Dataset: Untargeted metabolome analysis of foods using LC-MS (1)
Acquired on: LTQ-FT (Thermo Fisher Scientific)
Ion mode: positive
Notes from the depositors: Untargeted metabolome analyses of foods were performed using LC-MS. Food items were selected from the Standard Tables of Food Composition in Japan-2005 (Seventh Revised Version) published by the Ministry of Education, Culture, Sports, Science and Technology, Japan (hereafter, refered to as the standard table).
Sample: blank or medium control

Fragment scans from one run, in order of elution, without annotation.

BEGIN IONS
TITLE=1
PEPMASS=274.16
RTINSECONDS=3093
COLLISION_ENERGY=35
225.25 21
232.84 33
239.05 330
255.87 52
257.04 999
END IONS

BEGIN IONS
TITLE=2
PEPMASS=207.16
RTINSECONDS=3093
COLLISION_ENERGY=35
88.96 133
99.02 29
116.85 45
118.86 27
133.00 499
135.19 22
145.04 360
147.23 38
148.89 83
151.04 999
165.88 63
179.11 92
189.04 439
189.64 75
END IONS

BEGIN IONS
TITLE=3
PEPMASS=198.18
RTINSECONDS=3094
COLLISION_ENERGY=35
68.87 292
80.93 410
82.88 479
92.86 733
96.36 597
97.00 999
99.97 549
108.86 236
110.96 294
113.99 227
120.92 845
125.01 220
128.22 364
156.94 739
162.34 273
163.16 615
179.90 405
198.02 400
END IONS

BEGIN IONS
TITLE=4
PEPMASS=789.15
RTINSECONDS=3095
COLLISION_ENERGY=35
365.42 999
767.70 310
770.79 236
END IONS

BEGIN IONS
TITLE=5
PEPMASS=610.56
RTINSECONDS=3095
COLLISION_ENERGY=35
370.75 918
523.20 999
END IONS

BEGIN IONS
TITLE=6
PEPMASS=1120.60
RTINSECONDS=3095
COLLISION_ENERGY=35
1064.97 999
END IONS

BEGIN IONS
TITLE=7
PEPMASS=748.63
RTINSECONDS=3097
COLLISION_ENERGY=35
537.96 498
636.97 212
661.96 999
732.05 138
END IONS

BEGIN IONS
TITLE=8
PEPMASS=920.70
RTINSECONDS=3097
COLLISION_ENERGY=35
816.62 142
851.34 999
857.92 381
859.40 211
865.03 318
901.81 291
911.41 553
END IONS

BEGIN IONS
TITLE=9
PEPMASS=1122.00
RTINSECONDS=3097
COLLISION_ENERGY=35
778.20 215
878.17 999
890.15 83
990.10 639
1121.81 487
END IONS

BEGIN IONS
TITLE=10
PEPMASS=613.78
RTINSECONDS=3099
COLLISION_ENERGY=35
352.78 545
362.17 999
371.31 321
498.22 572
567.67 350
END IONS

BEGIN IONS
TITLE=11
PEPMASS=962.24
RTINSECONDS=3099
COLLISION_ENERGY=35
267.19 258
587.89 258
597.39 466
944.87 999
END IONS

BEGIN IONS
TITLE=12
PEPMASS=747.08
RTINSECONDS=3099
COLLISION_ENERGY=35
217.19 474
480.89 300
711.56 999
END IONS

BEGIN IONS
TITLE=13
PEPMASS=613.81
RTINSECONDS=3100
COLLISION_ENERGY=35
366.00 597
577.31 597
594.22 963
595.46 999
END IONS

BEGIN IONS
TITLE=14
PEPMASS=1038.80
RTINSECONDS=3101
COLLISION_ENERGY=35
345.94 999
END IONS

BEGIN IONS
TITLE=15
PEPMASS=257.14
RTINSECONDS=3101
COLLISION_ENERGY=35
73.49 53
121.01 52
122.96 28
128.32 35
139.10 24
155.15 40
159.21 27
163.03 48
182.87 45
190.94 24
197.19 53
201.10 63
214.96 64
221.05 25
225.16 82
239.02 999
239.94 47
END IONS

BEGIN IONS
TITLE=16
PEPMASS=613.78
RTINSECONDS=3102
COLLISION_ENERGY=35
488.87 158
553.21 418
555.05 193
586.45 999
595.07 341
596.46 285
END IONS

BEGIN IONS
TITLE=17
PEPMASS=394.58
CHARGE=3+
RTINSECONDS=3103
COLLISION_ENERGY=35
133.97 117
178.90 121
233.45 175
237.22 612
255.58 152
276.30 116
295.37 155
323.34 420
327.17 456
334.20 180
337.37 575
349.02 538
351.01 162
364.36 155
376.47 999
377.30 688
385.39 497
387.11 310
END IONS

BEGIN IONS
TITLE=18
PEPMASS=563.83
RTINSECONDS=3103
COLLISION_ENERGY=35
175.01 593
211.21 230
251.98 412
255.17 592
291.29 247
312.71 343
349.43 329
396.28 656
499.31 211
502.02 216
510.04 999
512.58 826
528.46 635
535.35 212
536.91 467
544.04 726
545.16 948
546.42 549
END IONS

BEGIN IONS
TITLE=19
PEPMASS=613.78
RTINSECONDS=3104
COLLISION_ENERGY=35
186.98 208
264.20 184
309.07 89
335.39 133
353.19 140
369.19 933
395.37 919
415.12 648
455.25 299
513.36 161
555.52 482
567.31 243
577.31 125
584.46 999
595.23 859
596.35 439
597.41 393
604.97 328
END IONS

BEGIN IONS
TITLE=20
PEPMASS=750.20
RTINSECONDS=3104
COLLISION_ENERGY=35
226.90 179
234.97 173
240.71 999
409.85 310
497.74 762
696.15 493
699.83 371
712.30 284
731.08 962
END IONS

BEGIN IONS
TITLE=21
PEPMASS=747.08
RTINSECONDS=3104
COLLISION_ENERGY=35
441.42 152
682.95 354
724.86 999
729.31 497
731.60 583
END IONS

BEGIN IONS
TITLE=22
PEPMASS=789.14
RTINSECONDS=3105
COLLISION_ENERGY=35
591.34 999
716.17 910
770.25 449
END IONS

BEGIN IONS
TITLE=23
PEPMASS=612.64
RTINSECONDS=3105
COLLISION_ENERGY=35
382.52 285
448.49 999
469.28 859
591.43 709
612.44 589
END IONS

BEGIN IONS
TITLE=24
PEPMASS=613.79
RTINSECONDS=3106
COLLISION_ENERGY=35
315.98 999
END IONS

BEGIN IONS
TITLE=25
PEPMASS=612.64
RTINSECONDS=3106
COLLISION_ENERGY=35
284.41 202
341.73 207
412.67 233
435.46 108
441.96 165
461.22 513
479.56 310
481.94 355
552.46 711
568.43 277
575.70 178
579.99 303
593.09 692
594.42 999
595.32 109
END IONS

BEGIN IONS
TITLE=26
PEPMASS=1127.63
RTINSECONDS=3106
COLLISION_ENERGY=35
319.11 999
427.06 715
END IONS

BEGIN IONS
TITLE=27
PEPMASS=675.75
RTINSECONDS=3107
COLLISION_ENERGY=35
578.87 200
586.39 772
587.45 653
609.28 740
621.96 269
657.12 813
658.85 269
668.19 999
END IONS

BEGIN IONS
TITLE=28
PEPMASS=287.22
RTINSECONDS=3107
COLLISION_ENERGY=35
111.04 206
145.19 135
161.00 65
163.21 81
174.22 184
174.99 102
183.17 132
187.91 82
199.23 210
202.27 74
222.86 222
224.92 64
240.91 159
244.77 142
245.88 428
251.14 47
269.11 999
278.50 258
END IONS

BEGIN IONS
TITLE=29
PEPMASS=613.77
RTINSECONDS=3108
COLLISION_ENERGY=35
355.03 248
445.98 512
473.00 352
511.23 516
554.04 356
578.22 552
595.07 731
600.17 114
605.45 999
END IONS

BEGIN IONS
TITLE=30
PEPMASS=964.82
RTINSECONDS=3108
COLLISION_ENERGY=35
866.56 408
908.16 988
920.53 999
928.74 846
964.46 182
END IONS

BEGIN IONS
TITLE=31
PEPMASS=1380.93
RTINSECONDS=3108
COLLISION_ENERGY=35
524.94 135
1374.18 999
END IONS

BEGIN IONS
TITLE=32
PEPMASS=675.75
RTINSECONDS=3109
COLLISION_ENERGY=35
241.64 476
528.47 621
573.66 373
630.67 202
636.40 999
END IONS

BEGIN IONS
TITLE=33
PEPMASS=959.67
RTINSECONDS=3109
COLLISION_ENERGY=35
776.22 99
797.30 544
879.97 250
921.05 999
941.39 153
END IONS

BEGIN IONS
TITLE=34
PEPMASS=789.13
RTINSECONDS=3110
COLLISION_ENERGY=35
635.01 565
771.02 999
END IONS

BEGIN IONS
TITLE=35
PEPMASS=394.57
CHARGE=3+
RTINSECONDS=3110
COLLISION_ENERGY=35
141.13 271
147.14 362
148.89 266
201.18 274
252.99 409
271.40 280
307.27 226
345.26 303
350.44 250
357.39 480
359.26 813
372.88 848
376.28 999
377.25 600
464.02 792
624.14 447
640.83 277
725.64 204
END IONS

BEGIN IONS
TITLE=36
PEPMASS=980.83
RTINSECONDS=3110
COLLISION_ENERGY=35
340.58 726
816.78 222
935.82 999
962.23 238
END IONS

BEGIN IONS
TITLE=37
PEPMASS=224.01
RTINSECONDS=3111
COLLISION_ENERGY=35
176.91 22
182.93 999
200.82 93
206.95 396
END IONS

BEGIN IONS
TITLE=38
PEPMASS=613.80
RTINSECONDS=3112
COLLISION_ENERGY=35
263.44 287
399.36 811
553.01 707
582.77 264
599.44 999
END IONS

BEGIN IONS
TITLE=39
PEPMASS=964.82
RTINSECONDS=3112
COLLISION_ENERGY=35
412.03 999
END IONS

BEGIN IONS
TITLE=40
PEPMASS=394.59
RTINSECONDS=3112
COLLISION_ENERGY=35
143.19 110
175.26 134
194.41 70
201.35 129
208.98 188
241.62 224
260.95 46
281.16 144
282.29 89
288.74 158
316.49 330
344.73 37
357.85 94
359.17 134
362.81 255
376.47 445
377.49 999
END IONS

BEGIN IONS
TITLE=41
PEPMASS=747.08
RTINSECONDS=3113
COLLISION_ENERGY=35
275.20 999
END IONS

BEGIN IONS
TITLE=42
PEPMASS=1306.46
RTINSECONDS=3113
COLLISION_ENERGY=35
497.33 719
1078.78 999
END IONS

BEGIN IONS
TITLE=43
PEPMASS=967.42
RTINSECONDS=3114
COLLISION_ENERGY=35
430.13 466
939.62 999
END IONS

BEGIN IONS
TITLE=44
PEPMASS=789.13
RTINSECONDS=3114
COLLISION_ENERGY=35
467.51 371
760.80 999
END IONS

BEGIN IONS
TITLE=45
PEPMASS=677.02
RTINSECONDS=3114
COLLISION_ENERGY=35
180.75 337
345.01 187
404.23 103
425.20 163
436.39 242
454.50 491
494.49 101
607.09 270
655.27 187
658.18 999
659.01 252
END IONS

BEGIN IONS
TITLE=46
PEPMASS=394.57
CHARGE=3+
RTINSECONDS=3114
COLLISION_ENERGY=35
165.26 232
216.96 247
263.91 482
264.95 473
327.35 602
335.19 325
336.16 542
350.38 99
356.95 503
362.69 999
377.27 375
486.71 383
END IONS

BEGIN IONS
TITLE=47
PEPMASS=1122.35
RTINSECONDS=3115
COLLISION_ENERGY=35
567.11 91
666.16 66
778.08 66
790.14 35
838.70 33
879.30 35
890.05 206
891.34 97
990.23 804
993.94 31
1103.97 38
1122.19 999
END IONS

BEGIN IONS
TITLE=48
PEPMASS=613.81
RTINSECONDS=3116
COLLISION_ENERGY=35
177.04 147
385.05 496
473.43 331
509.70 999
535.38 298
574.64 403
595.05 751
596.22 174
597.01 862
END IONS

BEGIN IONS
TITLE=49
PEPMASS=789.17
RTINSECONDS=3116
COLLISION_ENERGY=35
753.05 999
END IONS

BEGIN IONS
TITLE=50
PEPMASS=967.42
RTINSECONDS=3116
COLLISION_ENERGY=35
866.86 712
881.46 438
921.58 999
END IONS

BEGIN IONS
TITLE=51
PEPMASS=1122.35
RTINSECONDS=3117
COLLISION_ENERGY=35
318.38 39
462.83 144
646.17 164
666.55 261
707.34 35
766.22 89
777.95 94
878.41 91
879.16 129
890.26 215
891.36 217
970.24 155
990.06 999
1064.68 52
1103.92 97
1122.00 784
END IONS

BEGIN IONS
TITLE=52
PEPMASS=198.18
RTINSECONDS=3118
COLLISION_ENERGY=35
68.90 656
81.06 99
83.02 297
84.08 170
85.90 226
88.09 136
97.08 371
106.91 699
110.97 395
114.05 999
120.65 533
121.34 108
134.57 238
157.00 938
162.25 118
170.02 145
170.90 220
180.29 493
END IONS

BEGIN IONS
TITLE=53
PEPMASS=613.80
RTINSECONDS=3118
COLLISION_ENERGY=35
272.28 117
453.29 182
455.13 103
481.04 217
483.85 272
549.06 273
557.28 408
559.68 289
568.30 68
595.12 999
END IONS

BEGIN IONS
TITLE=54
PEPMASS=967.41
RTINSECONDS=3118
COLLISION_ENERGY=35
605.10 708
930.70 993
948.91 584
967.67 999
END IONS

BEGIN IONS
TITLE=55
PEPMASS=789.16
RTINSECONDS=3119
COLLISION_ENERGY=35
252.96 776
585.14 965
753.48 999
END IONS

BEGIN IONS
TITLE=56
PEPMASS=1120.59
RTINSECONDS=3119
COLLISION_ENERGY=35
568.51 999
1076.40 523
END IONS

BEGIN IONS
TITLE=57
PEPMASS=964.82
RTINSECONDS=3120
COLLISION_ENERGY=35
601.15 391
643.41 275
844.08 421
863.80 559
888.01 670
898.47 381
918.48 425
919.64 999
946.36 983
960.64 248
961.59 594
END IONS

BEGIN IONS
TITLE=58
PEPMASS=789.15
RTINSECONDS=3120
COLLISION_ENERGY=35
522.70 269
555.33 732
639.51 86
759.60 999
END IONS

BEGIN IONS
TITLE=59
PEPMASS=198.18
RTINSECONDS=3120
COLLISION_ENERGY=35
67.06 411
69.03 449
81.07 567
83.06 353
92.76 599
95.01 985
96.71 999
106.86 982
110.28 330
111.05 380
114.27 904
121.07 901
124.76 458
135.03 277
138.97 319
156.94 369
180.17 669
198.12 374
END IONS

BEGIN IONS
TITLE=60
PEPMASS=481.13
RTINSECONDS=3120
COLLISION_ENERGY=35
180.79 236
194.54 130
217.18 516
256.74 177
285.36 244
299.10 220
306.74 483
323.44 170
369.18 379
377.26 138
392.87 290
404.74 362
435.10 299
445.39 340
462.20 248
463.22 999
464.35 494
472.53 194
END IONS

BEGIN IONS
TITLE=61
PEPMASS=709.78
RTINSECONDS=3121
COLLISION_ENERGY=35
342.37 636
397.58 680
502.92 412
550.48 210
690.94 999
693.32 637
END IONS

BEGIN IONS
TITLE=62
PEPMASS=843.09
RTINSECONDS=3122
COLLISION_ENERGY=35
592.41 999
743.04 489
767.10 948
END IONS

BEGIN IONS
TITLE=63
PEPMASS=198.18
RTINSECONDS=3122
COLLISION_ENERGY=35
68.94 376
80.96 543
82.95 799
85.88 225
92.95 285
95.01 483
97.02 999
100.09 287
107.06 400
111.06 246
114.09 285
121.01 637
122.92 186
125.12 543
128.19 357
142.04 277
156.53 320
180.22 443
END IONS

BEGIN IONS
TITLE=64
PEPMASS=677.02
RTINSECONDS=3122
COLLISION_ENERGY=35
274.05 999
549.91 402
575.22 216
595.10 964
603.10 325
641.15 302
646.59 559
658.71 258
659.33 552
END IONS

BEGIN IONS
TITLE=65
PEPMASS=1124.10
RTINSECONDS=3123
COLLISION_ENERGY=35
623.09 515
771.78 999
END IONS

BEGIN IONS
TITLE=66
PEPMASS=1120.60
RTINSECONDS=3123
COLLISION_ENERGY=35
778.38 147
891.53 233
1012.74 999
END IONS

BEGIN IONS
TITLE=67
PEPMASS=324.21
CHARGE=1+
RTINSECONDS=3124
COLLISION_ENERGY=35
268.19 999
END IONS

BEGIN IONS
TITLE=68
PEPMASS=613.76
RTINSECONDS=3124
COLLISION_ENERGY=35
228.44 174
303.36 159
328.07 354
523.02 174
568.67 410
591.07 759
595.03 999
604.59 607
END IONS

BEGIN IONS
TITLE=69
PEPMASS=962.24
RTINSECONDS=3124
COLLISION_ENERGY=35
523.23 999
END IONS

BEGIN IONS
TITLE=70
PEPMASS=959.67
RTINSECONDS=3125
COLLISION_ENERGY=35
843.74 874
923.06 999
926.45 659
937.51 530
END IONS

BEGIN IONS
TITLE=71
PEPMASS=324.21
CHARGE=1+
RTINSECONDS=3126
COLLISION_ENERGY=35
212.08 29
268.23 999
END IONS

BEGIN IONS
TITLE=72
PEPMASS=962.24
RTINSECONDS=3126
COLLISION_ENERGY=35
875.42 279
944.04 999
944.99 614
END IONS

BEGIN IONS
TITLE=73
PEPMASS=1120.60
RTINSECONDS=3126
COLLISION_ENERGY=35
409.73 551
990.09 999
END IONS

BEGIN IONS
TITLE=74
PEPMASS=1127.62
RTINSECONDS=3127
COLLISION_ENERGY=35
582.27 418
980.18 999
END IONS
